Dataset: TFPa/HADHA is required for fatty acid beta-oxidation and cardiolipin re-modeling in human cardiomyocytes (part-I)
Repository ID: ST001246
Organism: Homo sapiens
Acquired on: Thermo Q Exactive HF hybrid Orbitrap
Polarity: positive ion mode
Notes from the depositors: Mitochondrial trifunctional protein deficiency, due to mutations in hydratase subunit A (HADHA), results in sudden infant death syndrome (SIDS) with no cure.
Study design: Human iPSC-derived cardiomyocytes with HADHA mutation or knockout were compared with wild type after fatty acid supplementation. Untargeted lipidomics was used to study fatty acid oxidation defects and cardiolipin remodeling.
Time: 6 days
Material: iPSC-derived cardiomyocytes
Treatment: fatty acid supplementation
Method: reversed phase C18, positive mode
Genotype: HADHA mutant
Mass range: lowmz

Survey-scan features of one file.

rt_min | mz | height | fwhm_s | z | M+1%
12.33 | 480.3956 | 5.2e5 | 41 | - | -
12.33 | 750.5579 | 2.9e5 | 7 | - | -
12.34 | 368.2700 | 7.0e5 | 38 | - | -
12.34 | 1102.0705 | 4.6e5 | 2 | - | -
12.34 | 1073.0248 | 4.1e5 | 2 | 1 | 65
12.34 | 676.6606 | 3.9e5 | 3 | - | -
12.34 | 135.1168 | 3.0e5 | 1 | - | -
12.34 | 282.2792 | 2.5e5 | 3 | - | -
12.34 | 212.1972 | 2.3e5 | 10 | - | -
12.34 | 1101.0667 | 4.0e5 | 2 | - | -
12.34 | 1072.0159 | 3.7e5 | 2 | - | -
12.35 | 279.1450 | 6.5e5 | 25 | - | -
12.35 | 304.2099 | 1.7e5 | 6 | - | -
12.35 | 214.9539 | 1.6e5 | 6 | - | -
12.37 | 764.5734 | 1.8e5 | 10 | - | -
12.38 | 243.0194 | 2.5e5 | 16 | - | -
12.38 | 602.5174 | 2.2e5 | 5 | - | -
12.38 | 502.3164 | 1.8e5 | 6 | - | -
12.38 | 209.2013 | 1.6e5 | 8 | - | -
12.38 | 144.1747 | 1.2e6 | 63 | - | -
12.38 | 130.1534 | 4.0e5 | 12 | - | -
12.38 | 195.1227 | 3.0e5 | 4 | - | -
12.38 | 282.1676 | 2.0e5 | 5 | - | -
12.38 | 252.2280 | 1.6e5 | 2 | - | -
12.38 | 371.1627 | 1.6e5 | 5 | - | -
12.39 | 214.1488 | 2.1e5 | 6 | - | -
12.39 | 151.0274 | 3.9e5 | 27 | - | -
12.39 | 283.8399 | 1.9e5 | 4 | - | -
12.40 | 195.1858 | 2.4e5 | 4 | - | -
12.40 | 394.2943 | 1.8e5 | 2 | - | -
12.41 | 135.0838 | 6.5e5 | 8 | - | -
12.41 | 301.1946 | 4.8e5 | 30 | - | -
12.41 | 217.9696 | 1.9e5 | 3 | - | -
12.41 | 284.2777 | 1.5e5 | 10 | - | -
12.42 | 130.1535 | 4.3e5 | 12 | - | -
12.42 | 339.2362 | 2.6e5 | 28 | - | -
12.42 | 214.1123 | 2.2e5 | 6 | - | -
12.45 | 213.2297 | 2.4e5 | 4 | - | -
12.45 | 520.4362 | 2.2e5 | 3 | - | -
12.45 | 214.9544 | 1.9e5 | 4 | - | -
12.45 | 315.2102 | 3.4e5 | 25 | - | -
12.45 | 214.0325 | 3.2e5 | 17 | - | -
12.46 | 133.1417 | 2.0e5 | 7 | - | -
12.47 | 371.2405 | 3.6e5 | 6 | - | -
12.47 | 279.1358 | 2.6e5 | 11 | - | -
12.48 | 232.1195 | 1.1e6 | 68 | - | -
12.48 | 159.0303 | 8.0e5 | 67 | - | -
12.48 | 283.2745 | 6.8e5 | 61 | - | -
12.48 | 214.0740 | 5.4e5 | 26 | - | -
12.49 | 214.0775 | 1.5e6 | 61 | - | -
12.49 | 216.0945 | 9.8e5 | 66 | - | -
12.49 | 382.2857 | 2.9e5 | 8 | - | -
12.49 | 217.9674 | 2.2e5 | 12 | - | -
12.49 | 210.3139 | 2.1e5 | 5 | - | -
12.49 | 140.1434 | 2.0e5 | 3 | - | -
12.50 | 151.0274 | 3.6e5 | 12 | - | -
12.50 | 450.3578 | 2.9e5 | 26 | - | -
12.50 | 279.1822 | 2.7e5 | 6 | - | -
12.50 | 130.1670 | 2.1e5 | 2 | - | -
12.50 | 130.1615 | 9.5e5 | 2 | - | -
12.50 | 501.4080 | 2.0e5 | 7 | - | -
12.52 | 494.4111 | 2.3e5 | 6 | - | -
12.52 | 159.0110 | 1.9e6 | 65 | - | -
12.52 | 464.3733 | 6.6e5 | 62 | 1 | 36
12.52 | 353.2518 | 6.0e5 | 52 | - | -
12.52 | 192.0735 | 3.8e5 | 4 | - | -
12.52 | 432.2380 | 1.6e5 | 11 | - | -
12.53 | 218.0844 | 3.1e5 | 9 | - | -
12.53 | 750.5574 | 2.7e5 | 3 | 1 | 72
12.53 | 256.2634 | 1.8e5 | 4 | - | -
12.53 | 214.1157 | 1.7e5 | 3 | - | -
12.54 | 369.3519 | 3.8e5 | 3 | - | -
12.54 | 213.2311 | 3.1e5 | 4 | - | -
12.54 | 146.1540 | 2.1e5 | 2 | - | -
12.54 | 196.1446 | 1.9e5 | 12 | - | -
12.54 | 254.8239 | 1.9e5 | 10 | - | -
12.54 | 304.2104 | 1.7e5 | 6 | - | -
12.54 | 241.2222 | 1.6e5 | 18 | - | -
12.55 | 214.9531 | 2.2e5 | 4 | - | -
12.55 | 210.3123 | 2.1e5 | 5 | - | -
12.56 | 265.1436 | 6.7e5 | 42 | - | -
12.56 | 279.1772 | 6.7e5 | 52 | - | -
12.56 | 371.3155 | 2.5e5 | 4 | - | -
12.56 | 223.8838 | 1.6e5 | 8 | - | -
12.57 | 214.0700 | 2.6e5 | 5 | - | -
12.57 | 151.0303 | 2.2e5 | 3 | - | -
12.57 | 158.1539 | 2.0e5 | 13 | - | -
12.57 | 281.8427 | 1.8e5 | 11 | - | -
12.58 | 214.1480 | 2.5e5 | 11 | - | -
12.59 | 153.1387 | 4.0e5 | 28 | - | -
12.59 | 357.1473 | 1.9e5 | 4 | - | -
12.60 | 135.0838 | 6.0e5 | 10 | 1 | 10
12.61 | 136.0618 | 2.2e5 | 7 | - | -
12.62 | 256.8206 | 2.3e5 | 3 | - | -
12.63 | 131.1649 | 2.5e5 | 6 | - | -
12.63 | 144.1383 | 1.7e5 | 3 | - | -
12.63 | 304.2091 | 1.7e5 | 4 | - | -
12.64 | 214.1086 | 4.1e5 | 21 | - | -
12.64 | 131.1562 | 3.3e5 | 36 | - | -
12.64 | 214.0313 | 2.2e5 | 11 | - | -
12.64 | 297.2899 | 1.7e5 | 3 | - | -
12.65 | 139.1230 | 9.4e5 | 56 | - | -
12.65 | 277.9104 | 4.5e5 | 18 | - | -
12.65 | 335.8685 | 1.6e5 | 3 | - | -
12.65 | 262.0506 | 2.3e5 | 5 | - | -
12.65 | 214.1452 | 2.1e5 | 12 | - | -
12.66 | 323.1965 | 1.0e6 | 52 | 1 | 27
12.66 | 214.0704 | 2.4e5 | 7 | - | -
12.66 | 213.2331 | 1.8e5 | 6 | - | -
12.67 | 435.3218 | 5.1e5 | 20 | 1 | 27
12.67 | 239.2247 | 4.0e5 | 27 | - | -
12.67 | 206.8938 | 2.6e5 | 3 | - | -
12.67 | 345.8975 | 2.4e5 | 6 | - | -
12.67 | 751.5608 | 1.6e5 | 3 | - | -
12.68 | 125.1074 | 7.2e5 | 56 | - | -
12.68 | 208.8911 | 2.3e5 | 3 | - | -
12.68 | 138.1278 | 2.3e5 | 9 | - | -
12.68 | 342.8688 | 1.9e5 | 2 | - | -
12.68 | 691.4175 | 1.5e5 | 2 | - | -
12.68 | 216.9226 | 1.7e6 | 3 | - | -
12.68 | 132.1383 | 1.6e6 | 16 | - | -
12.68 | 218.9198 | 5.3e5 | 3 | - | -
12.68 | 410.8560 | 3.5e5 | 2 | - | -
12.68 | 243.9417 | 3.1e5 | 3 | - | -
12.68 | 354.8945 | 2.3e5 | 2 | - | -
12.68 | 537.3946 | 2.0e5 | 3 | - | -
12.69 | 129.1023 | 9.2e5 | 22 | 1 | 7
12.69 | 352.8974 | 7.5e5 | 2 | - | -
12.69 | 420.8849 | 7.0e5 | 2 | - | -
12.69 | 488.8725 | 6.7e5 | 2 | - | -
12.69 | 178.0951 | 6.5e5 | 11 | - | -
12.69 | 556.8598 | 4.8e5 | 2 | - | -
12.69 | 624.8473 | 3.4e5 | 2 | - | -
12.69 | 472.9019 | 2.5e5 | 2 | - | -
12.69 | 579.2927 | 2.4e5 | 5 | 1 | 51
12.69 | 422.8816 | 2.4e5 | 2 | - | -
12.69 | 284.9102 | 2.2e5 | 3 | - | -
12.69 | 210.3136 | 1.7e5 | 4 | - | -
12.69 | 247.1665 | 1.8e6 | 3 | 1 | 15
12.69 | 498.9012 | 1.3e6 | 2 | - | -
12.69 | 566.8887 | 1.1e6 | 2 | - | -
12.69 | 294.9390 | 1.0e6 | 2 | - | -
12.69 | 158.9641 | 8.0e5 | 3 | - | -
12.69 | 429.2402 | 7.1e5 | 2 | 1 | 25
12.69 | 692.8350 | 3.3e5 | 2 | - | -
12.69 | 242.9255 | 3.2e5 | 2 | - | -
12.69 | 608.8760 | 3.0e5 | 2 | - | -
12.69 | 540.8891 | 2.8e5 | 3 | - | -
12.70 | 300.1446 | 1.3e6 | 5 | - | -
12.70 | 242.1207 | 1.1e6 | 3 | - | -
12.70 | 187.0576 | 8.3e5 | 3 | 1 | 14
12.70 | 258.0976 | 5.7e5 | 5 | - | -
12.70 | 252.0456 | 4.1e5 | 13 | - | -
12.70 | 624.9296 | 2.9e5 | 1 | - | -
12.70 | 185.1150 | 2.0e5 | 6 | - | -
12.71 | 198.9566 | 1.1e6 | 2 | - | -
12.71 | 284.9935 | 1.0e6 | 2 | - | -
12.71 | 420.9681 | 5.2e5 | 2 | - | -
12.71 | 488.9556 | 4.7e5 | 3 | - | -
12.71 | 352.9809 | 3.9e5 | 2 | - | -
12.71 | 160.1808 | 3.7e5 | 2 | - | -
12.71 | 332.9156 | 2.7e5 | 2 | - | -
12.71 | 410.9400 | 1.7e5 | 1 | - | -
12.72 | 128.9536 | 1.5e6 | 2 | - | -
12.72 | 264.9283 | 6.1e5 | 3 | - | -
12.72 | 436.3421 | 2.8e5 | 4 | 1 | 31
12.72 | 146.1652 | 2.1e5 | 2 | - | -
12.72 | 164.9205 | 7.1e5 | 11 | - | -
12.72 | 300.8954 | 2.5e5 | 6 | - | -
12.72 | 232.9077 | 2.3e5 | 8 | - | -
12.73 | 135.0838 | 3.8e5 | 5 | - | -
12.73 | 258.1498 | 3.3e5 | 4 | - | -
12.74 | 566.8886 | 2.0e5 | 4 | - | -
12.74 | 692.8353 | 1.6e5 | 2 | - | -
12.75 | 430.9138 | 8.4e5 | 4 | - | -
12.75 | 498.9013 | 3.7e5 | 4 | - | -
12.75 | 352.8974 | 3.5e5 | 5 | - | -
12.75 | 420.8849 | 3.0e5 | 5 | - | -
12.75 | 488.8727 | 2.6e5 | 4 | - | -
12.75 | 556.8600 | 2.1e5 | 4 | - | -
12.75 | 189.0733 | 2.1e5 | 9 | - | -
12.76 | 214.9522 | 1.5e5 | 5 | - | -
12.80 | 196.1590 | 1.9e5 | 17 | - | -
12.80 | 424.8967 | 1.7e5 | 10 | - | -
